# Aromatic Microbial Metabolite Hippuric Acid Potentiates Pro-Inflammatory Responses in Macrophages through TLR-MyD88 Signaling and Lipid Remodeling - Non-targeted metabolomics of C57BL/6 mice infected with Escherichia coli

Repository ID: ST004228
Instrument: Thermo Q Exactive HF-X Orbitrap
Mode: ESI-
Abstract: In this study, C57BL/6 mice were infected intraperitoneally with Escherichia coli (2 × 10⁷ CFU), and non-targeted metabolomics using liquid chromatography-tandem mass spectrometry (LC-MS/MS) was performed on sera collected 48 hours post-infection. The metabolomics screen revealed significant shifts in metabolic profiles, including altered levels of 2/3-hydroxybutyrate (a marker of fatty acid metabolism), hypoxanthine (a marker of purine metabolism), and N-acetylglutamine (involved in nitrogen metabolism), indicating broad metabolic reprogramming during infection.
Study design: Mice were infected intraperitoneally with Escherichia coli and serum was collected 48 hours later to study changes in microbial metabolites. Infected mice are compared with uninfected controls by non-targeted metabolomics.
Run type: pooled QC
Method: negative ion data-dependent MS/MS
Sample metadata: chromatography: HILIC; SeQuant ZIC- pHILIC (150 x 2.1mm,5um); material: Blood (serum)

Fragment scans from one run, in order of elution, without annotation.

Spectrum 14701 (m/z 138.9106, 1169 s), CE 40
ABUNDANT (over 25%): m/z 138.9107, 115.9206
LESS ABUNDANT (5 to 25%): m/z 109.0254, 59.9338

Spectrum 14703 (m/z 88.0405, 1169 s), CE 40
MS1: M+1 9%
ABUNDANT (over 25%): m/z 88.0406, 77.4613, 70.8832, 70.5969, 68.2516, 53.2526

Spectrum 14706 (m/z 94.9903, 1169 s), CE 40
ABUNDANT (over 25%): m/z 76.9701
LESS ABUNDANT (5 to 25%): m/z 94.9930

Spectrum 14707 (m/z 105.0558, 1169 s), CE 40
ABUNDANT (over 25%): m/z 72.3586

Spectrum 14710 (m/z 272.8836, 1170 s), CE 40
ABUNDANT (over 25%): m/z 272.8839, 116.9286
LOW ABUNDANCE (up to 5%): m/z 254.8725, 236.8615, 99.9261, 61.9883

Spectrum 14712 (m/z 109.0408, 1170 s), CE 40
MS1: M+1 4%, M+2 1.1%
ABUNDANT (over 25%): m/z 104.4391, 104.3823, 97.8136, 91.3201, 89.1521, 50.2690

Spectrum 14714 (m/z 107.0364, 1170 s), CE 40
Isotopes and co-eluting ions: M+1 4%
ABUNDANT (over 25%): m/z 68.0569, 50.0631

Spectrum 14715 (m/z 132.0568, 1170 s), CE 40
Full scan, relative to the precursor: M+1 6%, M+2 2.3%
ABUNDANT (over 25%): m/z 127.0282, 110.5088, 106.3657, 93.9691, 70.5685

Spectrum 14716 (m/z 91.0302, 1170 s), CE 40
ABUNDANT (over 25%): m/z 74.9908
LESS ABUNDANT (5 to 25%): m/z 59.9671

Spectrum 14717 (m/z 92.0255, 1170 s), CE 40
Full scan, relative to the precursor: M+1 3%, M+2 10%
ABUNDANT (over 25%): m/z 75.9901
LESS ABUNDANT (5 to 25%): m/z 74.9908, 67.2555, 52.0317

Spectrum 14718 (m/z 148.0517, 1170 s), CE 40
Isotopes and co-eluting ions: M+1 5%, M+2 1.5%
ABUNDANT (over 25%): m/z 110.9251, 107.1307, 88.2683

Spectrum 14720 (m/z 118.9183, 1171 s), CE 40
ABUNDANT (over 25%): m/z 118.9183
LESS ABUNDANT (5 to 25%): m/z 102.9234
LOW ABUNDANCE (up to 5%): m/z 101.9241, 86.9285
